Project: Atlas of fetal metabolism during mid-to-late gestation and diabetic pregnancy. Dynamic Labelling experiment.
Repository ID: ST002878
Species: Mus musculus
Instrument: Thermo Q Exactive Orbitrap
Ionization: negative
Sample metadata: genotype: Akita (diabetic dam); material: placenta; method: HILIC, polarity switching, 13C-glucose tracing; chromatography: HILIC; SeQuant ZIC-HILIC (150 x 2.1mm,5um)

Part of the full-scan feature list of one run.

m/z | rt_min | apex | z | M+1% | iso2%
342.888 | 5.67 | 1.0e5 | - | - | -
214.870 | 5.67 | 6.5e4 | - | - | -
442.688 | 5.67 | 6.2e4 | - | - | -
440.691 | 5.67 | 5.9e4 | - | - | -
211.082 | 5.67 | 5.5e4 | - | - | -
274.834 | 5.67 | 4.6e4 | - | - | -
232.093 | 5.67 | 4.0e4 | - | - | -
134.864 | 5.67 | 4.0e4 | - | - | -
424.717 | 5.67 | 3.7e4 | - | - | -
101.932 | 5.67 | 3.7e4 | - | - | -
524.634 | 5.67 | 3.5e4 | - | - | -
426.714 | 5.67 | 3.4e4 | - | - | -
278.844 | 5.67 | 3.2e4 | - | - | -
136.862 | 5.67 | 2.8e4 | - | - | -
237.847 | 5.67 | 2.7e4 | - | - | -
277.840 | 5.67 | 2.6e4 | - | - | -
298.814 | 5.67 | 2.4e4 | - | - | -
177.077 | 5.67 | 1.7e4 | - | - | -
136.921 | 5.72 | 1.8e5 | - | - | -
304.778 | 5.72 | 1.7e5 | - | - | -
174.877 | 5.72 | 1.7e5 | - | - | -
246.056 | 5.72 | 1.7e5 | - | - | -
384.725 | 5.72 | 1.5e5 | - | - | -
115.947 | 5.72 | 1.2e5 | - | - | -
96.968 | 5.72 | 1.2e5 | - | - | -
149.044 | 5.72 | 1.1e5 | - | - | -
228.992 | 5.72 | 9.9e4 | - | - | -
196.064 | 5.72 | 8.7e4 | - | - | -
248.956 | 5.72 | 7.4e4 | - | - | -
248.053 | 5.72 | 7.2e4 | - | - | -
132.866 | 5.72 | 7.1e4 | - | - | -
239.986 | 5.72 | 6.5e4 | - | - | -
156.906 | 5.72 | 6.3e4 | - | - | -
172.984 | 5.72 | 6.3e4 | - | - | -
173.081 | 5.72 | 5.7e4 | - | - | -
190.891 | 5.72 | 4.1e4 | - | - | -
115.930 | 5.72 | 3.2e4 | - | - | -
232.842 | 5.72 | 3.1e4 | - | - | -
158.081 | 5.72 | 2.6e4 | - | - | -
187.987 | 5.77 | 1.3e5 | - | - | -
189.984 | 5.77 | 5.2e4 | - | - | -
320.954 | 5.83 | 8.1e4 | - | - | -
191.066 | 5.83 | 6.3e4 | - | - | -
470.224 | 5.83 | 2.8e4 | - | - | -
164.954 | 5.83 | 2.6e4 | - | - | -
496.709 | 5.88 | 2.0e5 | - | - | -
298.860 | 5.88 | 2.0e5 | - | - | -
141.972 | 5.88 | 1.9e5 | - | - | -
303.825 | 5.88 | 1.9e5 | - | - | -
254.871 | 5.88 | 1.9e5 | - | - | -
338.814 | 5.88 | 1.8e5 | - | - | -
119.000 | 5.88 | 1.8e5 | - | - | -
240.856 | 5.88 | 1.7e5 | - | - | -
474.728 | 5.88 | 1.5e5 | - | - | -
514.681 | 5.88 | 1.4e5 | - | - | -
214.011 | 5.88 | 1.3e5 | - | - | -
416.762 | 5.88 | 1.2e5 | - | - | -
359.791 | 5.88 | 1.1e5 | - | - | -
98.947 | 5.88 | 1.1e5 | - | - | -
320.842 | 5.88 | 1.0e5 | - | - | -
74.966 | 5.88 | 9.5e4 | - | - | -
270.848 | 5.88 | 8.9e4 | - | - | -
170.021 | 5.88 | 8.2e4 | - | - | -
296.823 | 5.88 | 6.4e4 | - | - | -
218.913 | 5.88 | 6.0e4 | - | - | -
378.768 | 5.88 | 5.9e4 | - | - | -
458.754 | 5.88 | 5.3e4 | - | - | -
317.822 | 5.88 | 5.3e4 | - | - | -
123.901 | 5.88 | 5.0e4 | - | - | -
125.958 | 5.88 | 4.9e4 | - | - | -
438.770 | 5.88 | 4.7e4 | - | - | -
256.869 | 5.88 | 4.3e4 | - | - | -
174.923 | 5.88 | 3.9e4 | - | - | -
303.966 | 5.88 | 3.8e4 | - | - | -
554.673 | 5.88 | 3.7e4 | - | - | -
212.879 | 5.88 | 3.7e4 | - | - | -
441.736 | 5.88 | 3.5e4 | - | - | -
159.065 | 5.88 | 2.8e4 | - | - | -
168.953 | 5.88 | 1.9e4 | - | - | -
156.951 | 5.94 | 2.1e5 | - | - | -
260.879 | 5.94 | 1.9e5 | - | - | -
278.851 | 5.94 | 1.9e5 | - | - | -
432.736 | 5.94 | 1.8e5 | - | - | -
360.796 | 5.94 | 1.6e5 | - | - | -
210.881 | 5.94 | 1.5e5 | - | - | -
342.824 | 5.94 | 1.5e5 | - | - | -
436.772 | 5.94 | 1.4e5 | - | - | -
341.819 | 5.94 | 1.3e5 | - | - | -
219.881 | 5.94 | 1.3e5 | - | - | -
439.738 | 5.94 | 1.1e5 | - | - | -
194.907 | 5.94 | 1.0e5 | - | - | -
423.765 | 5.94 | 8.4e4 | - | - | -
203.907 | 5.94 | 8.0e4 | - | - | -
498.708 | 5.94 | 7.9e4 | - | - | -
222.020 | 5.94 | 7.8e4 | - | - | -
398.790 | 5.94 | 7.7e4 | - | - | -
140.938 | 5.94 | 6.6e4 | - | - | -
287.851 | 5.94 | 6.6e4 | - | - | -
476.726 | 5.94 | 6.1e4 | - | - | -
383.113 | 5.94 | 6.1e4 | - | - | -
401.782 | 5.94 | 6.0e4 | - | - | -
480.736 | 5.94 | 5.9e4 | - | - | -
552.676 | 5.94 | 5.6e4 | - | - | -
392.783 | 5.94 | 5.3e4 | - | - | -
198.991 | 5.94 | 4.6e4 | - | - | -
269.879 | 5.94 | 4.5e4 | - | - | -
300.858 | 5.94 | 4.3e4 | - | - | -
343.817 | 5.94 | 3.4e4 | - | - | -
284.848 | 5.94 | 3.0e4 | - | - | -
102.063 | 5.94 | 2.8e4 | - | - | -
96.983 | 5.94 | 2.4e4 | - | - | -
297.242 | 5.94 | 2.3e4 | - | - | -
202.082 | 5.99 | 4.6e4 | - | - | -
139.006 | 5.99 | 2.6e4 | - | - | -
141.065 | 6.04 | 1.8e5 | - | - | -
432.813 | 6.04 | 1.7e5 | - | - | -
514.759 | 6.04 | 1.3e5 | - | - | -
209.029 | 6.04 | 1.1e5 | - | - | -
258.028 | 6.04 | 5.6e4 | - | - | -
72.992 | 6.04 | 4.7e4 | - | - | -
88.003 | 6.04 | 3.1e4 | - | - | -
99.019 | 6.04 | 3.0e4 | - | - | -
303.902 | 6.09 | 1.5e5 | - | - | -
280.103 | 6.09 | 1.4e5 | - | - | -
476.803 | 6.09 | 1.3e5 | - | - | -
438.847 | 6.09 | 1.3e5 | - | - | -
215.031 | 6.09 | 1.3e5 | - | - | -
416.840 | 6.09 | 1.2e5 | - | - | -
359.869 | 6.09 | 9.9e4 | - | - | -
498.785 | 6.09 | 8.9e4 | - | - | -
362.871 | 6.09 | 8.4e4 | - | - | -
161.055 | 6.09 | 8.3e4 | - | - | -
332.858 | 6.09 | 7.1e4 | - | - | -
434.811 | 6.09 | 6.7e4 | - | - | -
341.858 | 6.09 | 6.3e4 | - | - | -
344.900 | 6.09 | 6.1e4 | - | - | -
206.029 | 6.09 | 5.4e4 | - | - | -
414.803 | 6.09 | 4.4e4 | - | - | -
403.858 | 6.09 | 4.4e4 | - | - | -
343.894 | 6.09 | 4.4e4 | - | - | -
116.963 | 6.09 | 4.2e4 | - | - | -
262.954 | 6.09 | 4.2e4 | - | - | -
240.972 | 6.14 | 1.9e5 | - | - | -
222.961 | 6.14 | 1.7e5 | - | - | -
153.031 | 6.14 | 1.5e5 | - | - | -
113.000 | 6.14 | 1.4e5 | - | - | -
287.929 | 6.14 | 1.2e5 | - | - | -
136.016 | 6.14 | 1.2e5 | - | - | -
516.834 | 6.14 | 1.2e5 | - | - | -
434.889 | 6.14 | 1.1e5 | - | - | -
440.923 | 6.14 | 9.8e4 | - | - | -
181.985 | 6.14 | 9.8e4 | - | - | -
278.967 | 6.14 | 9.7e4 | - | - | -
178.971 | 6.14 | 9.1e4 | - | - | -
518.910 | 6.14 | 9.0e4 | - | - | -
416.878 | 6.14 | 8.8e4 | - | - | -
123.005 | 6.14 | 8.0e4 | - | - | -
340.889 | 6.14 | 7.9e4 | - | - | -
367.104 | 6.14 | 7.9e4 | - | - | -
499.996 | 6.14 | 7.8e4 | - | - | -
306.041 | 6.14 | 7.7e4 | - | - | -
478.878 | 6.14 | 7.6e4 | - | - | -
418.915 | 6.14 | 7.2e4 | - | - | -
175.000 | 6.14 | 7.1e4 | - | - | -
174.956 | 6.14 | 7.1e4 | - | - | -
500.861 | 6.14 | 7.0e4 | - | - | -
296.900 | 6.14 | 6.9e4 | - | - | -
599.952 | 6.14 | 6.4e4 | - | - | -
347.101 | 6.14 | 6.2e4 | - | - | -
302.934 | 6.14 | 5.9e4 | - | - | -
234.967 | 6.14 | 5.9e4 | - | - | -
160.060 | 6.14 | 5.6e4 | - | - | -
361.944 | 6.14 | 5.3e4 | - | - | -
316.884 | 6.14 | 3.9e4 | - | - | -
141.953 | 6.14 | 3.8e4 | - | - | -
305.900 | 6.14 | 3.6e4 | - | - | -
298.975 | 6.14 | 3.3e4 | - | - | -
181.047 | 6.19 | 2.0e5 | - | - | -
119.033 | 6.19 | 1.8e5 | - | - | -
220.118 | 6.19 | 1.7e5 | - | - | -
204.087 | 6.19 | 1.6e5 | - | - | -
220.082 | 6.19 | 1.6e5 | - | - | -
402.115 | 6.19 | 1.6e5 | - | - | -
185.005 | 6.19 | 1.5e5 | - | - | -
507.157 | 6.19 | 1.5e5 | - | - | -
360.105 | 6.19 | 1.4e5 | - | - | -
97.026 | 6.19 | 1.4e5 | - | - | -
542.327 | 6.19 | 1.3e5 | - | - | -
523.189 | 6.19 | 1.3e5 | - | - | -
150.016 | 6.19 | 1.3e5 | - | - | -
226.995 | 6.19 | 1.2e5 | - | - | -
101.019 | 6.19 | 1.2e5 | - | - | -
100.039 | 6.19 | 1.1e5 | - | - | -
182.065 | 6.19 | 1.1e5 | - | - | -
281.004 | 6.19 | 1.1e5 | - | - | -
383.202 | 6.19 | 9.2e4 | - | - | -
462.041 | 6.19 | 9.2e4 | - | - | -
245.006 | 6.19 | 9.1e4 | - | - | -
231.097 | 6.19 | 7.9e4 | - | - | -
161.044 | 6.19 | 7.7e4 | - | - | -
327.158 | 6.19 | 7.6e4 | - | - | -
143.034 | 6.19 | 7.2e4 | - | - | -
196.073 | 6.19 | 6.8e4 | - | - | -
239.032 | 6.19 | 6.7e4 | - | - | -
344.074 | 6.19 | 6.4e4 | - | - | -
137.057 | 6.19 | 5.8e4 | - | - | -
155.010 | 6.19 | 5.5e4 | - | - | -
183.026 | 6.19 | 5.2e4 | - | - | -
498.017 | 6.19 | 5.2e4 | - | - | -
142.049 | 6.19 | 4.9e4 | - | - | -
481.179 | 6.19 | 4.3e4 | - | - | -
256.085 | 6.19 | 4.2e4 | - | - | -
137.034 | 6.19 | 3.5e4 | - | - | -
116.034 | 6.24 | 1.7e5 | - | - | -
211.000 | 6.24 | 1.5e5 | - | - | -
128.070 | 6.24 | 1.4e5 | - | - | -
101.026 | 6.24 | 1.1e5 | - | - | -
260.149 | 6.24 | 6.7e4 | - | - | -
395.985 | 6.24 | 4.6e4 | - | - | -
358.030 | 6.24 | 4.2e4 | - | - | -
288.119 | 6.28 | 2.2e5 | - | - | -
319.960 | 6.28 | 2.1e5 | - | - | -
265.992 | 6.28 | 2.0e5 | - | - | -
156.005 | 6.28 | 1.8e5 | - | - | -
211.972 | 6.28 | 1.8e5 | - | - | -
306.099 | 6.28 | 1.6e5 | - | - | -
471.067 | 6.28 | 1.5e5 | - | - | -
310.077 | 6.28 | 1.5e5 | - | - | -
190.034 | 6.28 | 1.1e5 | - | - | -
188.973 | 6.32 | 1.3e5 | - | - | -
197.938 | 6.32 | 9.3e4 | - | - | -
432.108 | 6.32 | 6.7e4 | - | - | -
435.171 | 6.32 | 5.2e4 | - | - | -
332.043 | 6.32 | 4.4e4 | - | - | -
316.033 | 6.38 | 2.2e5 | - | - | -
298.023 | 6.38 | 1.8e5 | - | - | -
290.971 | 6.38 | 1.8e5 | - | - | -
426.886 | 6.38 | 1.8e5 | - | - | -
361.091 | 6.38 | 1.8e5 | - | - | -
464.880 | 6.38 | 1.7e5 | - | - | -
344.940 | 6.38 | 1.6e5 | - | - | -
279.929 | 6.38 | 1.3e5 | - | - | -
263.955 | 6.38 | 1.2e5 | - | - | -
189.087 | 6.38 | 1.2e5 | - | - | -
329.024 | 6.38 | 1.1e5 | - | - | -
121.990 | 6.38 | 1.0e5 | - | - | -
225.960 | 6.38 | 9.9e4 | - | - | -
197.983 | 6.38 | 8.1e4 | - | - | -
204.968 | 6.38 | 5.1e4 | - | - | -
235.169 | 6.38 | 4.4e4 | - | - | -
259.974 | 6.43 | 2.2e5 | - | - | -
304.032 | 6.43 | 1.7e5 | - | - | -
263.916 | 6.43 | 1.6e5 | - | - | -
228.063 | 6.43 | 1.6e5 | - | - | -
357.962 | 6.43 | 1.4e5 | - | - | -
114.029 | 6.43 | 1.3e5 | - | - | -
401.828 | 6.43 | 1.3e5 | - | - | -
319.883 | 6.43 | 1.2e5 | - | - | -
308.115 | 6.43 | 8.8e4 | - | - | -
562.800 | 6.43 | 8.8e4 | - | - | -
439.822 | 6.43 | 7.5e4 | - | - | -
363.872 | 6.43 | 7.1e4 | - | - | -
382.851 | 6.43 | 6.8e4 | - | - | -
159.065 | 6.43 | 6.7e4 | - | - | -
367.883 | 6.43 | 6.3e4 | - | - | -
77.968 | 6.43 | 2.8e4 | - | - | -
383.856 | 6.48 | 2.1e5 | - | - | -
369.119 | 6.48 | 1.8e5 | - | - | -
403.554 | 6.48 | 1.3e5 | - | - | -
102.018 | 6.48 | 9.2e4 | - | - | -
184.081 | 6.48 | 8.6e4 | - | - | -
216.050 | 6.48 | 7.4e4 | - | - | -
455.797 | 6.48 | 6.6e4 | - | - | -
337.994 | 6.48 | 6.2e4 | - | - | -
309.108 | 6.48 | 4.7e4 | - | - | -
247.983 | 6.53 | 2.2e5 | - | - | -
175.014 | 6.53 | 2.1e5 | - | - | -
374.772 | 6.53 | 2.0e5 | - | - | -
110.071 | 6.53 | 1.7e5 | - | - | -
155.058 | 6.53 | 1.3e5 | - | - | -
285.853 | 6.53 | 1.3e5 | - | - | -
328.077 | 6.53 | 8.8e4 | - | - | -
232.009 | 6.53 | 8.0e4 | - | - | -
430.738 | 6.53 | 7.5e4 | - | - | -
376.770 | 6.53 | 7.1e4 | - | - | -
360.796 | 6.53 | 6.2e4 | - | - | -
303.825 | 6.53 | 4.7e4 | - | - | -
108.055 | 6.53 | 4.3e4 | - | - | -
203.052 | 6.53 | 3.6e4 | - | - | -
93.044 | 6.53 | 3.5e4 | - | - | -
287.851 | 6.53 | 2.9e4 | - | - | -
266.010 | 6.53 | 2.2e4 | - | - | -
245.011 | 6.58 | 2.1e5 | - | - | -
329.929 | 6.58 | 1.5e5 | - | - | -
112.987 | 6.58 | 1.5e5 | - | - | -
664.115 | 6.58 | 1.4e5 | - | - | -
307.114 | 6.58 | 1.3e5 | - | - | -
72.992 | 6.58 | 1.2e5 | - | - | -
181.043 | 6.58 | 1.0e5 | - | - | -
260.879 | 6.58 | 9.0e4 | - | - | -
228.951 | 6.58 | 7.5e4 | - | - | -
200.941 | 6.58 | 7.2e4 | - | - | -
168.953 | 6.58 | 7.1e4 | - | - | -
414.764 | 6.58 | 7.0e4 | - | - | -
140.977 | 6.58 | 6.6e4 | - | - | -
278.851 | 6.58 | 6.0e4 | - | - | -
313.955 | 6.58 | 5.7e4 | - | - | -
342.824 | 6.58 | 5.7e4 | - | - | -
357.793 | 6.58 | 5.5e4 | - | - | -
203.907 | 6.58 | 5.0e4 | - | - | -
496.709 | 6.58 | 4.6e4 | - | - | -
140.938 | 6.58 | 4.4e4 | - | - | -
320.842 | 6.58 | 4.0e4 | - | - | -
178.933 | 6.58 | 4.0e4 | - | - | -
219.881 | 6.58 | 3.8e4 | - | - | -
269.879 | 6.58 | 3.3e4 | - | - | -
270.848 | 6.58 | 2.9e4 | - | - | -
103.002 | 6.58 | 2.9e4 | - | - | -
127.075 | 6.58 | 2.9e4 | - | - | -
100.039 | 6.58 | 2.1e4 | - | - | -
275.022 | 6.63 | 1.9e5 | - | - | -
204.912 | 6.63 | 1.6e5 | - | - | -
193.034 | 6.63 | 8.9e4 | - | - | -
202.071 | 6.63 | 5.3e4 | - | - | -
161.956 | 6.63 | 4.9e4 | - | - | -
133.050 | 6.63 | 4.4e4 | - | - | -
144.974 | 6.63 | 4.3e4 | - | - | -
80.010 | 6.63 | 3.8e4 | - | - | -
102.063 | 6.63 | 3.4e4 | - | - | -
114.935 | 6.63 | 3.1e4 | - | - | -
150.946 | 6.63 | 2.4e4 | - | - | -
78.957 | 6.68 | 1.7e5 | - | - | -
459.922 | 6.68 | 1.6e5 | - | - | -
396.113 | 6.68 | 1.1e5 | - | - | -
86.514 | 6.68 | 8.6e4 | - | - | -
145.050 | 6.68 | 7.5e4 | - | - | -
241.011 | 6.68 | 6.9e4 | - | - | -
351.070 | 6.68 | 5.8e4 | - | - | -
253.056 | 6.68 | 4.0e4 | - | - | -
404.055 | 6.68 | 3.3e4 | - | - | -
166.060 | 6.68 | 2.9e4 | - | - | -
166.049 | 6.68 | 2.7e4 | - | - | -
81.044 | 6.68 | 2.6e4 | - | - | -
124.050 | 6.68 | 2.6e4 | - | - | -
180.065 | 6.68 | 2.5e4 | - | - | -
186.112 | 6.68 | 2.0e4 | - | - | -
159.028 | 6.74 | 1.0e5 | - | - | -
376.100 | 6.74 | 8.9e4 | - | - | -
223.009 | 6.79 | 1.9e5 | - | - | -
320.929 | 6.79 | 1.7e5 | - | - | -
111.019 | 6.79 | 1.4e5 | - | - | -
218.066 | 6.79 | 1.4e5 | - | - | -
304.955 | 6.79 | 1.4e5 | - | - | -
153.027 | 6.79 | 1.4e5 | - | - | -
274.176 | 6.79 | 9.6e4 | - | - | -
334.124 | 6.79 | 8.6e4 | - | - | -
95.024 | 6.79 | 8.3e4 | - | - | -
336.167 | 6.79 | 5.8e4 | - | - | -
165.990 | 6.79 | 5.3e4 | - | - | -
92.024 | 6.79 | 2.5e4 | - | - | -
427.124 | 6.84 | 2.2e5 | 1 | 22 | -
101.071 | 6.84 | 1.9e5 | - | - | -
310.113 | 6.84 | 1.9e5 | - | - | -
165.018 | 6.84 | 1.6e5 | - | - | -
149.044 | 6.84 | 1.6e5 | - | - | -
385.145 | 6.84 | 1.5e5 | - | - | -
90.046 | 6.84 | 1.4e5 | - | - | -
73.568 | 6.84 | 1.4e5 | - | - | -
107.024 | 6.84 | 1.3e5 | - | - | -
328.134 | 6.84 | 1.2e5 | 1 | 32 | -
543.061 | 6.84 | 1.1e5 | - | - | -
562.033 | 6.84 | 1.1e5 | - | - | -
313.112 | 6.84 | 1.0e5 | - | - | -
700.055 | 6.84 | 8.5e4 | - | - | -
684.082 | 6.84 | 8.4e4 | - | - | -
82.028 | 6.84 | 6.7e4 | - | - | -
170.969 | 6.84 | 6.3e4 | - | - | -
426.129 | 6.84 | 6.2e4 | - | - | -
756.021 | 6.84 | 6.1e4 | - | - | -
97.039 | 6.84 | 6.1e4 | - | - | -
433.144 | 6.84 | 5.7e4 | - | - | -
266.978 | 6.84 | 4.6e4 | - | - | -
102.942 | 6.84 | 4.5e4 | - | - | -
84.044 | 6.84 | 3.6e4 | - | - | -
119.975 | 6.84 | 2.8e4 | - | - | -
99.019 | 6.84 | 2.8e4 | - | - | -
233.983 | 6.89 | 1.9e5 | - | - | -
226.032 | 6.89 | 1.5e5 | - | - | -
121.039 | 6.89 | 1.5e5 | - | - | -
217.118 | 6.89 | 1.5e5 | - | - | -
291.076 | 6.89 | 1.4e5 | - | - | -
99.044 | 6.89 | 1.1e5 | - | - | -
333.058 | 6.89 | 7.3e4 | - | - | -
245.125 | 6.89 | 7.1e4 | - | - | -
112.984 | 6.89 | 7.1e4 | - | - | -
316.133 | 6.89 | 5.8e4 | - | - | -
128.958 | 6.89 | 5.2e4 | - | - | -
239.064 | 6.89 | 3.0e4 | - | - | -
198.077 | 6.89 | 2.8e4 | - | - | -
294.095 | 6.94 | 1.8e5 | - | - | -
